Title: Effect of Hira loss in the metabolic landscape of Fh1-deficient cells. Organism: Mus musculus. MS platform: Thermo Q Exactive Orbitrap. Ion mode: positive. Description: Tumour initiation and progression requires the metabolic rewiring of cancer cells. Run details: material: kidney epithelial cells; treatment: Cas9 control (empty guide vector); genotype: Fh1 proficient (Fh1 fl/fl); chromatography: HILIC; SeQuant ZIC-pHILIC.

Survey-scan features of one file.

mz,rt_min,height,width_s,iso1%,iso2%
273.167,16.66,5.2e5,17,-,-
257.136,16.66,3.5e5,7,-,-
140.971,16.66,2.6e5,10,-,-
362.023,16.66,2.5e5,6,-,-
106.971,16.68,1.8e6,5,-,-
164.930,16.68,1.0e6,12,-,-
173.078,16.68,3.2e5,6,-,-
243.120,16.68,3.0e5,7,-,-
204.922,16.68,2.8e5,8,-,-
199.094,16.68,2.3e5,8,-,-
256.059,16.70,1.4e6,16,-,-
229.141,16.70,9.2e5,25,-,-
296.051,16.70,7.9e5,14,-,-
186.912,16.70,5.3e5,9,-,-
213.109,16.70,3.1e5,21,-,-
332.868,16.70,2.6e5,8,-,-
128.947,16.71,1.9e6,16,-,-
252.025,16.71,9.7e5,16,-,-
226.904,16.71,6.9e5,17,-,-
208.001,16.71,5.1e5,16,-,-
253.059,16.73,1.1e6,15,-,-
157.083,16.73,1.0e6,21,-,-
812.304,16.73,4.1e5,8,-,-
266.897,16.73,3.8e5,11,-,-
128.992,16.73,2.9e5,10,-,-
594.803,16.73,2.5e5,9,-,-
166.975,16.75,1.8e6,16,-,-
309.203,16.75,1.6e6,20,17,-
612.838,16.75,9.3e5,9,-,-
350.987,16.75,6.3e5,22,-,-
718.802,16.75,6.0e5,9,-,-
541.819,16.75,4.3e5,10,-,-
866.728,16.75,2.9e5,9,-,-
466.839,16.75,2.7e5,3,-,-
128.936,16.75,2.5e5,14,-,-
169.980,16.77,1.5e6,15,-,-
102.974,16.77,1.4e6,11,-,-
128.960,16.77,1.3e6,16,-,-
147.998,16.77,1.0e6,18,-,-
185.115,16.77,9.1e5,18,-,-
844.775,16.77,9.0e5,10,-,-
895.783,16.77,7.5e5,9,-,-
621.856,16.77,6.6e5,7,-,-
707.809,16.77,6.5e5,9,56,-
581.837,16.77,6.3e5,8,-,-
186.957,16.77,6.2e5,14,-,-
791.792,16.77,6.2e5,9,-,-
168.938,16.77,6.2e5,7,-,-
590.856,16.77,6.2e5,9,-,-
789.819,16.77,5.6e5,9,-,-
623.829,16.77,4.8e5,11,-,-
875.773,16.77,4.5e5,9,-,-
686.330,16.77,4.2e5,7,-,-
142.967,16.77,4.1e5,13,-,-
559.856,16.77,4.0e5,8,-,-
854.294,16.77,3.7e5,10,-,-
84.911,16.77,3.7e5,10,-,-
779.832,16.77,3.6e5,8,-,-
168.952,16.77,3.6e5,16,-,-
214.028,16.77,3.4e5,13,-,-
128.969,16.77,3.3e5,13,-,-
227.125,16.77,3.3e5,8,-,-
253.962,16.77,3.2e5,11,-,-
74.228,16.77,2.6e5,11,-,-
236.933,16.77,2.4e5,10,-,-
758.820,16.79,1.9e6,8,-,-
720.774,16.79,1.8e6,10,-,-
769.810,16.79,1.8e6,9,-,-
398.885,16.79,1.7e6,13,-,-
853.793,16.79,1.5e6,8,-,-
727.820,16.79,1.5e6,8,9,-
862.811,16.79,1.4e6,10,9,-
842.802,16.79,1.4e6,9,-,-
811.802,16.79,1.4e6,10,-,-
643.837,16.79,1.3e6,9,-,-
685.828,16.79,1.2e6,10,-,-
780.802,16.79,1.1e6,8,-,-
764.738,16.79,1.0e6,11,-,-
826.738,16.79,1.0e6,11,-,-
696.819,16.79,1.0e6,10,-,-
665.819,16.79,8.0e5,8,-,-
698.765,16.79,8.0e5,9,-,-
833.783,16.79,7.6e5,9,-,-
729.792,16.79,6.3e5,5,-,-
749.801,16.79,6.0e5,9,46,-
747.828,16.79,6.0e5,8,-,-
705.838,16.79,5.7e5,7,-,-
663.847,16.79,4.8e5,11,-,-
539.846,16.79,4.2e5,7,-,-
813.774,16.79,4.1e5,8,-,-
79.724,16.79,4.0e5,13,-,-
605.791,16.79,3.6e5,7,-,-
709.783,16.79,3.5e5,8,-,-
583.810,16.79,3.4e5,6,-,-
740.782,16.79,3.3e5,6,-,-
801.313,16.79,3.3e5,7,-,-
519.838,16.79,3.3e5,6,-,-
781.304,16.79,3.1e5,7,-,-
728.321,16.79,2.8e5,8,45,-
790.322,16.79,2.5e5,6,-,-
79.646,16.79,2.5e5,7,-,-
698.792,16.81,2.8e6,10,12,-
592.802,16.81,2.5e6,11,5,-
658.774,16.81,2.5e6,10,-,-
354.895,16.81,2.2e6,11,-,-
782.774,16.81,1.6e6,10,8,-
804.757,16.81,1.6e6,9,-,-
864.783,16.81,1.1e6,9,-,-
742.756,16.81,1.1e6,9,-,-
348.990,16.81,7.4e5,18,-,-
634.819,16.81,4.8e5,10,-,-
603.820,16.81,4.7e5,7,-,-
292.921,16.81,4.6e5,9,-,-
770.313,16.81,4.4e5,8,-,-
550.837,16.81,3.8e5,8,-,-
802.783,16.81,3.7e5,6,-,-
625.802,16.81,3.7e5,6,-,-
248.931,16.81,3.7e5,11,-,-
645.810,16.81,3.3e5,5,-,-
667.791,16.81,3.3e5,9,-,-
855.766,16.81,3.2e5,8,-,-
823.294,16.81,2.9e5,9,148,-
85.219,16.81,2.9e5,10,-,-
896.284,16.81,2.6e5,6,-,-
778.829,16.83,2.8e6,10,-,-
760.792,16.83,1.6e6,10,-,-
104.008,16.83,9.8e5,15,-,-
885.295,16.83,4.6e5,7,112,-
317.916,16.83,4.3e5,5,-,-
687.800,16.83,4.0e5,5,-,-
771.783,16.83,3.8e5,8,-,-
656.801,16.83,3.4e5,9,-,-
866.760,16.83,3.4e5,11,-,-
302.905,16.83,3.3e5,11,-,-
793.767,16.83,2.8e5,14,-,-
316.920,16.83,2.6e5,9,-,-
128.957,16.85,2.9e6,15,-,-
674.838,16.85,1.2e6,10,-,-
209.972,16.85,1.2e6,16,-,-
297.921,16.85,1.1e6,15,-,-
601.846,16.85,9.5e5,11,-,-
128.946,16.85,8.2e5,18,-,-
298.922,16.85,6.0e5,16,-,-
253.932,16.85,5.4e5,14,-,-
843.303,16.85,3.9e5,7,-,-
873.802,16.85,3.7e5,10,-,-
802.815,16.85,3.2e5,11,-,-
561.829,16.85,2.8e5,7,-,-
254.932,16.85,2.7e5,11,-,-
87.977,16.85,2.7e5,11,-,-
84.963,16.85,2.4e5,9,-,-
697.321,16.85,2.3e5,7,-,-
812.804,16.85,2.3e5,8,-,-
850.788,16.87,3.9e5,5,-,-
128.964,16.87,3.7e5,16,-,-
651.824,16.87,2.5e5,5,-,-
830.778,16.87,2.3e5,6,-,-
608.776,16.89,7.4e5,7,-,-
735.806,16.89,4.7e5,5,-,-
693.816,16.89,4.7e5,5,-,-
766.806,16.89,4.5e5,5,-,-
776.766,16.89,4.4e5,6,-,-
777.799,16.89,4.4e5,3,-,-
234.928,16.89,4.1e5,16,-,-
682.825,16.89,4.0e5,5,-,-
808.797,16.89,3.8e5,5,-,-
724.815,16.89,3.2e5,6,-,-
736.748,16.89,2.7e5,6,-,-
774.792,16.89,2.4e5,5,-,-
440.838,16.91,2.5e6,9,-,-
502.838,16.91,2.5e6,9,8,-
732.803,16.91,1.7e6,6,-,-
568.784,16.91,1.7e6,7,-,-
586.821,16.91,1.7e6,8,-,-
524.820,16.91,1.5e6,8,-,-
502.812,16.91,1.4e6,8,-,-
670.802,16.91,1.3e6,8,-,-
816.785,16.91,1.1e6,7,-,-
692.784,16.91,9.8e5,7,-,-
546.802,16.91,8.8e5,8,-,-
754.784,16.91,8.6e5,7,-,-
630.784,16.91,8.2e5,6,-,-
436.840,16.91,8.2e5,7,-,-
838.766,16.91,7.0e5,7,-,-
652.765,16.91,6.6e5,7,-,-
674.748,16.91,6.1e5,6,-,-
714.766,16.91,5.6e5,7,-,-
640.834,16.91,3.0e5,3,-,-
171.099,16.91,2.5e5,10,-,-
462.820,16.92,2.7e6,8,-,-
564.839,16.92,2.4e6,8,9,10
648.820,16.92,2.0e6,8,12,-
626.839,16.92,1.3e6,8,-,-
330.876,16.92,9.8e5,9,-,-
608.802,16.92,9.4e5,8,-,-
710.821,16.92,8.2e5,9,-,-
794.803,16.92,4.6e5,8,-,-
646.759,16.92,4.2e5,6,-,-
442.836,16.92,2.9e5,7,-,-
224.912,16.94,2.7e6,10,-,-
